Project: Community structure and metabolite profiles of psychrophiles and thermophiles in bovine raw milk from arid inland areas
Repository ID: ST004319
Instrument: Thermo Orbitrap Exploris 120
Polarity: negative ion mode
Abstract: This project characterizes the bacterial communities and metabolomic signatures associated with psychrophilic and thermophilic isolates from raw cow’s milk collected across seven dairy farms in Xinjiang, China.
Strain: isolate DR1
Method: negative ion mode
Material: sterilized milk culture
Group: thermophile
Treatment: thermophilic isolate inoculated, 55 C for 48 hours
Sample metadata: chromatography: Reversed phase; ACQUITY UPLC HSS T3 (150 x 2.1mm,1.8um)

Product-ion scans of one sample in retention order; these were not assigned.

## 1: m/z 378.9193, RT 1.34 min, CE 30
mz = [286.3400,174.9564,163.1573,138.0886]
abundance = [67.1,100.0,81.9,67.6]

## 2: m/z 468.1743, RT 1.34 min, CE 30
mz = [211.0115,149.7147,112.0253,88.3861,79.1796,77.4539,70.9262,64.8259,59.4014]
abundance = [79.7,86.9,73.0,100.0,79.9,72.3,89.0,79.0,71.5]

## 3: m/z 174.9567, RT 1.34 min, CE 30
mz = [174.9570,155.9483,146.9619,130.0599,130.0242,118.9669,112.0489,63.0729,59.0517,44.9984]
abundance = [8.9,3.7,100.0,4.6,4.6,5.8,4.2,3.5,3.6,24.1]

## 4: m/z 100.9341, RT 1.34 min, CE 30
mz = [100.9342,73.0299,59.0141,57.0350]
abundance = [62.9,100.0,41.5,23.5]

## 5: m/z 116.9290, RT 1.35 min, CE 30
mz = [116.9291,99.9263,73.0298]
abundance = [100.0,1.8,1.6]

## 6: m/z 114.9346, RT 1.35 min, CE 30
mz = [114.9347,106.4736,100.6741,95.2214,88.2918,76.5446,55.7828,49.5377,49.2021]
abundance = [100.0,6.8,7.1,6.1,6.2,7.2,6.8,6.5,6.9]

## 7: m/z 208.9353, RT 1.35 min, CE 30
mz = [168.4348,59.9892,59.1976,56.8898,49.3998]
abundance = [90.3,86.0,100.0,85.0,87.2]

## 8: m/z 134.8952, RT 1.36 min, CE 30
mz = [134.8953,107.0361,92.0257]
abundance = [100.0,1.0,1.0]

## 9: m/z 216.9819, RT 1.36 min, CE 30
mz = [205.5136,137.0247,81.6033,67.5061,49.4567]
abundance = [16.1,100.0,14.8,15.4,13.6]

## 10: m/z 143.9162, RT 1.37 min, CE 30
mz = [143.9159,99.9263,87.5969,68.2241]
abundance = [27.8,100.0,12.1,12.2]

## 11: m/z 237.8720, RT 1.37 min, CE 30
mz = [237.8726,125.4438,102.4181,80.7067,76.8319,66.8085,61.2708]
abundance = [100.0,25.3,24.4,30.0,25.0,30.2,27.5]

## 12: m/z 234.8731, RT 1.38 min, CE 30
mz = [234.8738,161.5252,122.7081,104.8107,81.7810,68.0655,58.6679]
abundance = [100.0,26.6,22.3,30.9,22.1,22.4,24.6]

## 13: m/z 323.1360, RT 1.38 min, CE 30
mz = [217.6823,178.0144,164.2968,158.6713,116.5784,115.3824,111.5645,101.1500,95.0521,91.5062,58.2889,50.2544]
abundance = [77.9,78.8,87.5,86.8,90.6,86.8,87.9,91.6,83.9,86.2,100.0,78.3]

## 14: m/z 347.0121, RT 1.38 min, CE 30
mz = [333.0875,230.7213,143.5546,73.2361]
abundance = [88.7,93.7,100.0,81.9]

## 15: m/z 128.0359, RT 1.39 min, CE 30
mz = [128.0360,56.5232]
abundance = [100.0,14.2]

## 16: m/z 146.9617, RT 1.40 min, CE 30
mz = [124.2897,118.9672,61.9887,44.9985]
abundance = [60.8,100.0,93.6,60.0]

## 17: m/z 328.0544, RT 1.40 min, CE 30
mz = [240.1631,214.4375,153.8660,117.4406,108.2736,58.5177]
abundance = [98.8,93.7,100.0,99.4,92.7,99.2]

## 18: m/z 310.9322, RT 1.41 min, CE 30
mz = [174.9573,142.1107]
abundance = [100.0,54.2]

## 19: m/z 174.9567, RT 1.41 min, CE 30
mz = [174.9581,156.9444,146.9619,130.0600,127.1428,121.9333,118.9668,112.0497,44.9983]
abundance = [4.3,6.1,100.0,6.6,3.4,3.4,8.4,5.3,27.1]

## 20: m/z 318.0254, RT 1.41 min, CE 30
mz = [239.0807,151.9347,91.4340]
abundance = [100.0,98.0,90.1]

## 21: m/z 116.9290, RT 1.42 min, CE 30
mz = [116.9291,99.9262,73.0299]
abundance = [100.0,2.1,1.5]

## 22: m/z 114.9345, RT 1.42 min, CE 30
mz = [114.9346,75.9983,73.0233,47.9292]
abundance = [100.0,7.4,7.0,6.9]

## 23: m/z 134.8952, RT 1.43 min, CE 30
mz = [134.8953,92.0259]
abundance = [100.0,1.2]

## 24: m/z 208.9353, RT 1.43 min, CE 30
mz = [166.4963,129.1574,70.8582,63.9533]
abundance = [81.0,72.2,100.0,72.0]

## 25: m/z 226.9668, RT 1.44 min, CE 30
mz = [156.5369,146.3224,130.9842,120.0983,62.7632,57.8262,52.7849]
abundance = [63.4,77.3,100.0,67.1,72.8,54.6,69.2]

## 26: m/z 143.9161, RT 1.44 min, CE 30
mz = [143.9158,99.9263,91.1244,66.9114]
abundance = [29.1,100.0,12.7,11.9]

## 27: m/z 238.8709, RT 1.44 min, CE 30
mz = [238.8964,238.8716,238.0874,237.8725]
abundance = [18.4,100.0,20.0,36.5]

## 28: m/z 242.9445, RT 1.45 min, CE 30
mz = [217.2428,169.0320,158.9533]
abundance = [91.6,94.7,100.0]

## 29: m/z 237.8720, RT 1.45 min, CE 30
mz = [237.8727,179.7955,138.2489,135.4164,92.0183]
abundance = [100.0,21.5,21.6,21.9,20.5]

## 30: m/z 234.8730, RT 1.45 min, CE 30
mz = [234.8733,192.2724,101.1996,93.4040,86.3005,57.1527]
abundance = [100.0,20.2,21.1,21.6,18.4,20.1]

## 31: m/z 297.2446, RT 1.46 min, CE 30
mz = [297.2466,160.6315,155.1557,149.0865,128.3177,81.8127,78.3171]
abundance = [100.0,28.2,28.9,26.2,25.5,27.9,23.3]

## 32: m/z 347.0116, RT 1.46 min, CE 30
mz = [124.1735,73.7991,57.6997,56.2608,51.8494,50.6113]
abundance = [89.2,100.0,96.3,87.9,91.6,86.0]

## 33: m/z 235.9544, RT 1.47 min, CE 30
mz = [214.7697,178.2976,150.3036,113.1193,93.0787,86.5813,64.3982,64.3939,50.7148]
abundance = [80.3,67.4,100.0,59.5,58.4,61.0,62.3,66.9,61.9]

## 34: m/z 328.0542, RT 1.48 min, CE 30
mz = [107.9224,62.9565,61.9887,60.0232]
abundance = [76.0,97.1,100.0,89.0]

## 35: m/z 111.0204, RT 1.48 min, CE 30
mz = [111.0202,41.9987]
abundance = [100.0,46.0]

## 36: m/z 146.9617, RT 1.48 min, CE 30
mz = [118.9671,58.1289,53.1993]
abundance = [100.0,37.9,42.3]

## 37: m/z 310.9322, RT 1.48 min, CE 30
mz = [254.4734,247.7337,174.9568,106.4122,59.3327,52.1310,51.1686]
abundance = [58.1,52.1,100.0,43.1,64.4,57.1,48.1]

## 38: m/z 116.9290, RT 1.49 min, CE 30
mz = [116.9290,99.9262,73.0298]
abundance = [100.0,1.9,1.4]

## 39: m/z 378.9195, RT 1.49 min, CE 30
mz = [311.0079,301.7503,278.2289,174.9570,170.9446,149.0036,128.8619]
abundance = [72.0,66.7,64.1,100.0,59.0,63.7,64.0]

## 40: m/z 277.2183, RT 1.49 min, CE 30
mz = [277.2188,249.7472,146.3128,84.4687,56.9264]
abundance = [100.0,33.5,32.5,33.8,33.3]

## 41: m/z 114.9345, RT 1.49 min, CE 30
mz = [114.9346,63.4197,50.2571,44.2750,41.7266]
abundance = [100.0,7.5,6.8,6.3,6.8]

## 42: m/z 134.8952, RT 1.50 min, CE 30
mz = [134.8953,129.9510,96.0923,77.9567]
abundance = [100.0,5.3,4.7,4.9]

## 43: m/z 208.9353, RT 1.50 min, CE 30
mz = [128.0589,124.9414,108.0936,80.0328,69.0054]
abundance = [100.0,81.5,81.5,81.8,83.8]

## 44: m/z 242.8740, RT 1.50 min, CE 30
mz = [242.8746,174.9567,106.0808,95.9178]
abundance = [100.0,65.4,25.5,28.8]

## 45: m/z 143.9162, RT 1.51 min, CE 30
mz = [143.9168,99.9264,78.0299]
abundance = [26.1,100.0,12.7]

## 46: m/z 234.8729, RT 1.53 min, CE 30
mz = [234.8732,141.8492,118.0694,73.0851]
abundance = [100.0,23.9,23.0,22.7]

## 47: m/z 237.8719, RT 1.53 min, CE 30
mz = [237.8728,202.2845,104.9363,102.1267,80.5364,61.2958]
abundance = [100.0,25.3,25.4,23.6,26.4,26.5]

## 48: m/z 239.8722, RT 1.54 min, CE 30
mz = [239.8721,138.9820,135.9875]
abundance = [100.0,24.9,25.1]

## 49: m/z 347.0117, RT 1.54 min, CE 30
mz = [334.8445,134.3711,110.5437,56.5947]
abundance = [100.0,96.8,94.4,81.0]

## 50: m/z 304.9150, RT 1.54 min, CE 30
mz = [293.7984,174.9573,98.0174,86.0002,58.9920]
abundance = [27.9,100.0,26.5,22.9,27.4]

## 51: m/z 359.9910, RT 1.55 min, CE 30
mz = [354.2019,344.9629,275.3316,52.0282]
abundance = [83.0,100.0,78.5,86.0]

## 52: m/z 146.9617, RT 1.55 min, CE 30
mz = [118.9671,83.0448,68.5653,54.8713]
abundance = [100.0,38.6,43.1,46.7]

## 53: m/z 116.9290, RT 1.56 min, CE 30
mz = [116.9290,99.9261,73.0299]
abundance = [100.0,2.2,1.6]

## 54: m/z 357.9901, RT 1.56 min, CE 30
mz = [235.8309,235.7411,138.0570,51.0485]
abundance = [31.3,28.8,100.0,29.5]

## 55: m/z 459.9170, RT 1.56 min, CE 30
mz = [221.2350,123.1826,57.5449]
abundance = [82.7,91.2,100.0]

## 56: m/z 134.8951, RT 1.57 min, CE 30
mz = [134.8952,95.3551,92.4725,76.7590,65.6110,65.2752,60.6419,55.1180,53.7405]
abundance = [100.0,4.3,3.8,4.5,4.7,4.1,4.8,4.3,4.5]

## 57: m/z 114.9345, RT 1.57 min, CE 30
mz = [114.9346,71.0143,70.2325,62.9766,53.1126,47.3033]
abundance = [100.0,8.5,6.6,7.2,6.8,7.1]

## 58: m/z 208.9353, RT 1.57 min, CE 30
mz = [159.0089,131.6659,91.5391,90.5927,83.7145,80.2688,68.4516,64.5433,63.6456]
abundance = [88.3,88.8,96.5,88.0,100.0,99.8,97.0,97.9,94.1]

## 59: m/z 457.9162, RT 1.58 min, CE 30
mz = [438.3313,389.1587,308.9672,272.7281,181.9743,134.1128]
abundance = [85.6,92.5,99.8,87.5,79.0,100.0]

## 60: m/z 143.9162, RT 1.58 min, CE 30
mz = [143.9162,99.9261,95.2530,56.4167,55.6958,44.1853]
abundance = [27.1,100.0,15.4,10.9,10.1,10.2]

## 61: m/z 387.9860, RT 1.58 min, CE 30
mz = [379.5801,328.9743,306.3329,179.6212,153.9729,110.7088]
abundance = [39.6,100.0,44.1,46.1,47.7,51.7]

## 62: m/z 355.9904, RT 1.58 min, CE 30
mz = [213.7383,138.0572,136.7051,119.0628,98.0454,75.7287,67.3976,63.3401,62.1723,60.2934]
abundance = [76.4,100.0,79.1,79.4,78.5,83.5,96.0,86.0,81.2,85.6]

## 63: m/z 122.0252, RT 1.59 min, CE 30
mz = [122.0253,94.0304,77.9366]
abundance = [100.0,11.3,10.7]
